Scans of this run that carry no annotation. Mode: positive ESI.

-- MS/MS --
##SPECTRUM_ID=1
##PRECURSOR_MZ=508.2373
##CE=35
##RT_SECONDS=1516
| mz | height % |
| ---: | ---: |
| 146.989 | 32 |
| 179.079 | 53 |
| 181.006 | 5 |
| 182.072 | 2 |
| 196.909 | 77 |
| 245.041 | 4 |
| 287.170 | 3 |
| 304.181 | 5 |
| 309.282 | 2 |
| 333.308 | 3 |
| 341.067 | 10 |
| 359.033 | 4 |
| 377.038 | 3 |
| 379.216 | 12 |
| 417.915 | 3 |
| 428.166 | 2 |
| 464.217 | 3 |
| 477.942 | 2 |
| 490.009 | 100 |
| 490.857 | 3 |

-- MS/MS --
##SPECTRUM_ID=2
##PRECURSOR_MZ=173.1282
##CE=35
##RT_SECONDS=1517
| mz | height % |
| ---: | ---: |
| 77.042 | 3 |
| 84.969 | 2 |
| 85.936 | 4 |
| 88.947 | 3 |
| 97.984 | 5 |
| 98.983 | 13 |
| 102.096 | 5 |
| 108.933 | 8 |
| 110.978 | 3 |
| 112.988 | 5 |
| 115.104 | 3 |
| 117.077 | 17 |
| 125.015 | 6 |
| 126.959 | 26 |
| 127.934 | 2 |
| 128.951 | 9 |
| 130.031 | 14 |
| 131.001 | 25 |
| 131.918 | 31 |
| 137.090 | 12 |
| 142.919 | 3 |
| 145.077 | 46 |
| 147.194 | 3 |
| 155.042 | 100 |
| 156.051 | 6 |

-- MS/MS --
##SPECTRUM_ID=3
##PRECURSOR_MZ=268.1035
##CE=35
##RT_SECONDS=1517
| mz | height % |
| ---: | ---: |
| 135.959 | 100 |

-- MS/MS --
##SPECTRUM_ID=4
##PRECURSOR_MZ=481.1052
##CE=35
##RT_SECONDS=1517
| mz | height % |
| ---: | ---: |
| 305.174 | 5 |
| 352.054 | 100 |
| 463.124 | 7 |

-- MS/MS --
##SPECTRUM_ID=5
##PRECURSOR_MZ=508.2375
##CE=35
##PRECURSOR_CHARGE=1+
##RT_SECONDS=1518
| mz | height % |
| ---: | ---: |
| 146.999 | 19 |
| 179.050 | 63 |
| 180.935 | 8 |
| 182.113 | 6 |
| 196.982 | 79 |
| 201.124 | 3 |
| 304.243 | 4 |
| 305.223 | 3 |
| 310.922 | 4 |
| 323.136 | 4 |
| 324.090 | 3 |
| 328.298 | 5 |
| 340.374 | 4 |
| 341.075 | 4 |
| 345.931 | 5 |
| 379.235 | 5 |
| 472.921 | 5 |
| 490.002 | 100 |
| 491.091 | 4 |

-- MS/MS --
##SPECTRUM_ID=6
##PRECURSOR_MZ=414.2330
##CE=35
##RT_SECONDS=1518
| mz | height % |
| ---: | ---: |
| 120.908 | 4 |
| 131.983 | 100 |
| 145.878 | 14 |
| 252.089 | 98 |
| 282.691 | 13 |
| 293.163 | 2 |
| 368.287 | 3 |
| 396.027 | 15 |

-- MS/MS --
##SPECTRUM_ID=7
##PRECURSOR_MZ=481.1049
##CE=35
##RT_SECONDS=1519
| mz | height % |
| ---: | ---: |
| 305.171 | 3 |
| 352.074 | 100 |
| 463.134 | 7 |

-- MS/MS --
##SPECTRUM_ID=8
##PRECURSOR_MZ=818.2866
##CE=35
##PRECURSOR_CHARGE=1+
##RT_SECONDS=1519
| mz | height % |
| ---: | ---: |
| 268.884 | 3 |
| 286.972 | 27 |
| 305.011 | 6 |
| 322.807 | 3 |
| 329.068 | 25 |
| 332.121 | 15 |
| 347.130 | 19 |
| 364.914 | 90 |
| 375.216 | 2 |
| 379.255 | 6 |
| 415.205 | 3 |
| 420.947 | 5 |
| 422.932 | 3 |
| 431.466 | 4 |
| 436.169 | 100 |
| 450.847 | 15 |
| 478.136 | 3 |
| 496.678 | 2 |
| 520.276 | 2 |
| 520.907 | 4 |
| 536.041 | 6 |
| 539.209 | 5 |
| 614.503 | 5 |
| 615.263 | 10 |
| 654.330 | 3 |
| 737.898 | 10 |
| 790.635 | 3 |
| 799.975 | 64 |

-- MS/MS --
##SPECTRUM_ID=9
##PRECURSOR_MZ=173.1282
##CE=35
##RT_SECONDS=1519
| mz | height % |
| ---: | ---: |
| 76.944 | 6 |
| 83.068 | 5 |
| 84.965 | 2 |
| 85.868 | 4 |
| 89.914 | 5 |
| 97.896 | 10 |
| 98.935 | 5 |
| 100.953 | 3 |
| 111.912 | 4 |
| 117.008 | 6 |
| 121.074 | 8 |
| 122.970 | 4 |
| 123.958 | 4 |
| 127.078 | 21 |
| 130.971 | 19 |
| 131.884 | 44 |
| 142.943 | 5 |
| 144.987 | 39 |
| 150.054 | 14 |
| 152.068 | 18 |
| 154.942 | 100 |
| 155.893 | 3 |
| 160.871 | 4 |

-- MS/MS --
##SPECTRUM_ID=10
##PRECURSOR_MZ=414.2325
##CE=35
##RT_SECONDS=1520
| mz | height % |
| ---: | ---: |
| 120.945 | 4 |
| 131.945 | 93 |
| 136.069 | 2 |
| 146.001 | 25 |
| 234.002 | 3 |
| 252.104 | 100 |
| 255.190 | 2 |
| 282.922 | 11 |
| 307.936 | 3 |
| 323.947 | 3 |
| 339.950 | 3 |
| 368.135 | 4 |
| 370.400 | 5 |
| 395.426 | 8 |
| 396.140 | 9 |

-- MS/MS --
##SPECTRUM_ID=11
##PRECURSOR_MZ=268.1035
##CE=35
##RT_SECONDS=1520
| mz | height % |
| ---: | ---: |
| 135.965 | 100 |

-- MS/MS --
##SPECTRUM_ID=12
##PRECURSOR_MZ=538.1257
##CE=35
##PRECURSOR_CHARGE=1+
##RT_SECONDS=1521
| mz | height % |
| ---: | ---: |
| 231.113 | 6 |
| 306.097 | 11 |
| 317.107 | 5 |
| 333.998 | 100 |
| 409.064 | 73 |
| 520.178 | 11 |

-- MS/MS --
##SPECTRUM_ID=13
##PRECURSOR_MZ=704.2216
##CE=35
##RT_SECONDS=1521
| mz | height % |
| ---: | ---: |
| 218.964 | 74 |
| 242.804 | 6 |
| 267.172 | 6 |
| 269.128 | 11 |
| 287.026 | 49 |
| 302.693 | 6 |
| 310.979 | 5 |
| 329.109 | 23 |
| 334.807 | 6 |
| 347.042 | 33 |
| 365.049 | 100 |
| 375.125 | 6 |
| 415.011 | 13 |
| 431.271 | 8 |
| 432.514 | 8 |
| 450.390 | 14 |
| 451.076 | 20 |
| 457.119 | 7 |
| 505.050 | 5 |
| 520.441 | 9 |
| 521.050 | 36 |
| 538.951 | 15 |
| 614.624 | 5 |
| 632.307 | 7 |
| 650.450 | 8 |
| 668.311 | 11 |
| 669.025 | 5 |
| 691.703 | 5 |

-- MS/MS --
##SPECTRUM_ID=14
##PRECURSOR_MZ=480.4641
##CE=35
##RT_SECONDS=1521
| mz | height % |
| ---: | ---: |
| 230.994 | 2 |
| 305.244 | 16 |
| 318.128 | 5 |
| 335.126 | 3 |
| 348.050 | 2 |
| 352.127 | 100 |
| 444.366 | 3 |
| 462.055 | 4 |
| 463.141 | 14 |

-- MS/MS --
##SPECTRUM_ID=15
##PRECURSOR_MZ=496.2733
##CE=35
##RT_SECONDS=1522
| mz | height % |
| ---: | ---: |
| 144.907 | 11 |
| 148.961 | 14 |
| 162.992 | 8 |
| 167.044 | 21 |
| 207.189 | 17 |
| 254.992 | 6 |
| 267.056 | 33 |
| 292.996 | 16 |
| 293.955 | 12 |
| 302.914 | 33 |
| 321.029 | 54 |
| 331.243 | 8 |
| 333.969 | 10 |
| 335.264 | 9 |
| 338.900 | 26 |
| 346.897 | 12 |
| 349.095 | 19 |
| 356.048 | 50 |
| 367.210 | 29 |
| 368.002 | 14 |
| 370.243 | 7 |
| 398.293 | 7 |
| 421.167 | 9 |
| 443.126 | 8 |
| 450.061 | 10 |
| 452.085 | 6 |
| 478.018 | 100 |
| 478.875 | 7 |

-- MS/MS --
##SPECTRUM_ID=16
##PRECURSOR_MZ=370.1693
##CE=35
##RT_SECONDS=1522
| mz | height % |
| ---: | ---: |
| 119.886 | 2 |
| 126.051 | 3 |
| 129.165 | 2 |
| 130.134 | 3 |
| 131.972 | 100 |
| 189.079 | 4 |
| 206.018 | 3 |
| 208.205 | 19 |
| 227.205 | 2 |
| 239.057 | 12 |
| 240.782 | 2 |
| 262.036 | 6 |
| 267.849 | 4 |
| 270.961 | 2 |
| 283.307 | 2 |
| 307.056 | 9 |
| 311.197 | 8 |
| 312.039 | 3 |
| 316.664 | 2 |
| 324.796 | 6 |
| 328.084 | 2 |
| 329.093 | 6 |
| 339.303 | 3 |
| 341.315 | 5 |
| 342.917 | 3 |
| 352.192 | 38 |
| 353.085 | 8 |

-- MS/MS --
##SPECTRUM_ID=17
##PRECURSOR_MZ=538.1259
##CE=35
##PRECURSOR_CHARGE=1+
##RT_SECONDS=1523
| mz | height % |
| ---: | ---: |
| 231.054 | 5 |
| 306.084 | 12 |
| 317.142 | 4 |
| 334.058 | 100 |
| 409.028 | 70 |
| 520.167 | 11 |

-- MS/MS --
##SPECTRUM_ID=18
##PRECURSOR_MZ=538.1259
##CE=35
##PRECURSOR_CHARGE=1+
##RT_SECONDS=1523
| mz | height % |
| ---: | ---: |
| 231.021 | 6 |
| 232.103 | 3 |
| 306.032 | 10 |
| 307.090 | 5 |
| 317.050 | 5 |
| 334.022 | 100 |
| 335.050 | 53 |
| 409.071 | 83 |
| 410.062 | 45 |
| 520.128 | 9 |
| 521.230 | 8 |

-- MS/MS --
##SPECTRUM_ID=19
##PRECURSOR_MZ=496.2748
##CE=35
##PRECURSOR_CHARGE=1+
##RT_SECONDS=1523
| mz | height % |
| ---: | ---: |
| 149.128 | 9 |
| 162.928 | 22 |
| 166.797 | 12 |
| 175.047 | 5 |
| 202.945 | 10 |
| 207.099 | 12 |
| 261.012 | 7 |
| 267.109 | 53 |
| 293.138 | 9 |
| 302.969 | 36 |
| 315.869 | 7 |
| 316.822 | 5 |
| 320.161 | 20 |
| 320.978 | 61 |
| 331.029 | 9 |
| 334.226 | 9 |
| 339.018 | 38 |
| 349.012 | 11 |
| 356.006 | 18 |
| 363.447 | 12 |
| 367.060 | 15 |
| 368.095 | 6 |
| 377.809 | 5 |
| 421.946 | 5 |
| 435.124 | 6 |
| 452.061 | 12 |
| 478.026 | 100 |
| 479.119 | 9 |

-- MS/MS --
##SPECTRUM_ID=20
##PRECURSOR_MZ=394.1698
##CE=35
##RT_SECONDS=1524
| mz | height % |
| ---: | ---: |
| 122.923 | 5 |
| 131.973 | 18 |
| 133.926 | 5 |
| 137.120 | 7 |
| 147.099 | 11 |
| 149.942 | 6 |
| 178.950 | 18 |
| 180.825 | 8 |
| 196.906 | 100 |
| 229.030 | 8 |
| 231.922 | 20 |
| 239.194 | 8 |
| 247.045 | 34 |
| 251.121 | 13 |
| 290.839 | 6 |
| 297.924 | 7 |
| 304.060 | 5 |
| 313.233 | 8 |
| 320.800 | 5 |
| 340.086 | 21 |
| 341.166 | 7 |
| 348.094 | 16 |
| 357.378 | 5 |
| 358.387 | 36 |
| 363.928 | 16 |
| 375.999 | 47 |
| 377.098 | 14 |
| 384.786 | 12 |

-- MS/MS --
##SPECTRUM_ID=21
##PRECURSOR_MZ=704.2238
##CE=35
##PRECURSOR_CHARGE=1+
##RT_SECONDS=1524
| mz | height % |
| ---: | ---: |
| 201.100 | 8 |
| 219.029 | 43 |
| 229.042 | 3 |
| 242.943 | 3 |
| 269.053 | 7 |
| 287.144 | 33 |
| 299.133 | 5 |
| 305.099 | 5 |
| 322.117 | 6 |
| 328.926 | 25 |
| 339.107 | 3 |
| 347.186 | 32 |
| 364.881 | 100 |
| 375.249 | 3 |
| 379.133 | 3 |
| 450.827 | 14 |
| 457.124 | 7 |
| 501.284 | 3 |
| 520.943 | 38 |
| 538.329 | 3 |
| 539.350 | 3 |
| 614.918 | 3 |
| 632.646 | 3 |
| 644.563 | 3 |
| 651.013 | 5 |
| 667.376 | 5 |
| 668.365 | 4 |
| 686.333 | 5 |

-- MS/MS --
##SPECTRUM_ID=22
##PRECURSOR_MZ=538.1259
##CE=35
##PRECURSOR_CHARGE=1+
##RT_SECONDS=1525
| mz | height % |
| ---: | ---: |
| 231.076 | 6 |
| 306.031 | 11 |
| 317.065 | 5 |
| 334.025 | 100 |
| 409.080 | 70 |
| 520.126 | 11 |

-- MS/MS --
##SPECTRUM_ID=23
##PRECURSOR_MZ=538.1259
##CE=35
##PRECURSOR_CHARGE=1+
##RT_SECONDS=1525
| mz | height % |
| ---: | ---: |
| 231.032 | 7 |
| 232.146 | 3 |
| 306.006 | 9 |
| 307.016 | 8 |
| 317.066 | 4 |
| 318.046 | 3 |
| 334.093 | 100 |
| 335.063 | 70 |
| 409.043 | 76 |
| 410.084 | 67 |
| 520.165 | 7 |
| 521.158 | 13 |

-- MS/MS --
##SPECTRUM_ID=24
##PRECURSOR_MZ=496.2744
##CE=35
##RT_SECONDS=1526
| mz | height % |
| ---: | ---: |
| 144.854 | 8 |
| 162.844 | 9 |
| 166.947 | 7 |
| 175.151 | 3 |
| 181.029 | 6 |
| 207.097 | 12 |
| 236.934 | 28 |
| 267.032 | 37 |
| 292.998 | 11 |
| 302.912 | 26 |
| 319.191 | 4 |
| 320.875 | 76 |
| 327.389 | 3 |
| 335.264 | 9 |
| 338.932 | 17 |
| 346.336 | 6 |
| 347.023 | 5 |
| 349.152 | 4 |
| 356.158 | 17 |
| 367.102 | 10 |
| 368.074 | 6 |
| 429.765 | 4 |
| 433.202 | 9 |
| 452.159 | 10 |
| 459.946 | 4 |
| 460.805 | 3 |
| 478.048 | 100 |
| 479.274 | 4 |

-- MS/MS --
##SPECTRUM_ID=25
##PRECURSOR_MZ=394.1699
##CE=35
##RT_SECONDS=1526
| mz | height % |
| ---: | ---: |
| 132.056 | 7 |
| 132.992 | 13 |
| 137.018 | 10 |
| 147.014 | 5 |
| 163.038 | 5 |
| 178.950 | 23 |
| 180.979 | 7 |
| 196.793 | 100 |
| 198.153 | 4 |
| 215.035 | 6 |
| 229.068 | 7 |
| 232.042 | 27 |
| 247.035 | 40 |
| 259.786 | 5 |
| 265.028 | 13 |
| 281.767 | 8 |
| 330.154 | 8 |
| 331.284 | 11 |
| 335.116 | 6 |
| 339.651 | 5 |
| 341.009 | 15 |
| 344.755 | 8 |
| 347.986 | 22 |
| 357.850 | 19 |
| 358.693 | 50 |
| 363.929 | 13 |
| 375.996 | 12 |
| 385.221 | 4 |

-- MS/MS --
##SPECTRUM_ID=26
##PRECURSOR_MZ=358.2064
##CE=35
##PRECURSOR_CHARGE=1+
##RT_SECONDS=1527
| mz | height % |
| ---: | ---: |
| 133.093 | 3 |
| 151.001 | 100 |
| 196.056 | 7 |
| 312.189 | 2 |
| 312.888 | 17 |
| 340.324 | 9 |

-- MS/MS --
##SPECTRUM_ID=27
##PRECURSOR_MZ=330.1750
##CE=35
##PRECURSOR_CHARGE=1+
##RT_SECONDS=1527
| mz | height % |
| ---: | ---: |
| 106.095 | 8 |
| 115.032 | 3 |
| 131.954 | 5 |
| 149.987 | 16 |
| 151.102 | 49 |
| 167.976 | 40 |
| 178.069 | 3 |
| 183.081 | 2 |
| 190.954 | 3 |
| 214.877 | 4 |
| 217.146 | 3 |
| 225.118 | 4 |
| 233.119 | 4 |
| 249.235 | 3 |
| 252.865 | 3 |
| 253.996 | 5 |
| 259.195 | 2 |
| 268.239 | 4 |
| 270.241 | 3 |
| 271.715 | 2 |
| 276.895 | 3 |
| 284.047 | 4 |
| 285.009 | 3 |
| 289.060 | 10 |
| 294.194 | 3 |
| 295.143 | 9 |
| 301.211 | 5 |
| 313.092 | 100 |

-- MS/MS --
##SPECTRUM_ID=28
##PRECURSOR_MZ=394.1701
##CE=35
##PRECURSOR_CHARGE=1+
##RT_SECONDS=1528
| mz | height % |
| ---: | ---: |
| 137.020 | 19 |
| 148.956 | 5 |
| 150.960 | 7 |
| 167.212 | 4 |
| 178.984 | 31 |
| 196.863 | 100 |
| 229.141 | 19 |
| 231.941 | 14 |
| 246.925 | 32 |
| 251.185 | 5 |
| 262.296 | 5 |
| 263.085 | 4 |
| 275.029 | 3 |
| 280.265 | 15 |
| 286.941 | 4 |
| 292.108 | 5 |
| 305.958 | 7 |
| 320.366 | 3 |
| 323.311 | 8 |
| 332.115 | 5 |
| 335.214 | 3 |
| 347.410 | 6 |
| 348.422 | 8 |
| 356.661 | 4 |
| 361.990 | 5 |
| 364.091 | 4 |
| 376.209 | 32 |
| 385.097 | 5 |

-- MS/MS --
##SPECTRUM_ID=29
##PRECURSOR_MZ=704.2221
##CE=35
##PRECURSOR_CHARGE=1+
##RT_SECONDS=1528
| mz | height % |
| ---: | ---: |
| 218.978 | 17 |
| 243.193 | 2 |
| 269.102 | 4 |
| 273.206 | 2 |
| 287.092 | 13 |
| 302.969 | 3 |
| 305.250 | 2 |
| 318.942 | 4 |
| 322.115 | 3 |
| 329.112 | 5 |
| 346.352 | 5 |
| 347.195 | 17 |
| 364.965 | 100 |
| 433.055 | 3 |
| 451.001 | 8 |
| 501.554 | 3 |
| 503.129 | 2 |
| 521.000 | 22 |
| 538.928 | 4 |
| 542.529 | 2 |
| 614.978 | 3 |
| 632.603 | 5 |
| 633.223 | 3 |
| 650.864 | 4 |
| 665.621 | 2 |
| 668.557 | 8 |
| 669.377 | 2 |

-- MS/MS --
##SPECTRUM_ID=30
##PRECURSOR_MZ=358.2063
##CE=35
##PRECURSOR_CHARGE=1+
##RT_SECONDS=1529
| mz | height % |
| ---: | ---: |
| 133.025 | 2 |
| 150.984 | 100 |
| 196.032 | 11 |
| 312.321 | 4 |
| 312.959 | 14 |
| 340.223 | 7 |

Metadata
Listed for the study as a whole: Petroselinum crispum, blank sample
Instrument: LTQ-FT (Thermo Fisher Scientific)
Sample: treatment: greenhouse grown; organism: Petroselinum crispum; cultivar: Paramount; tissue: shoot
Project: LC-MS analysis of parsley
Repository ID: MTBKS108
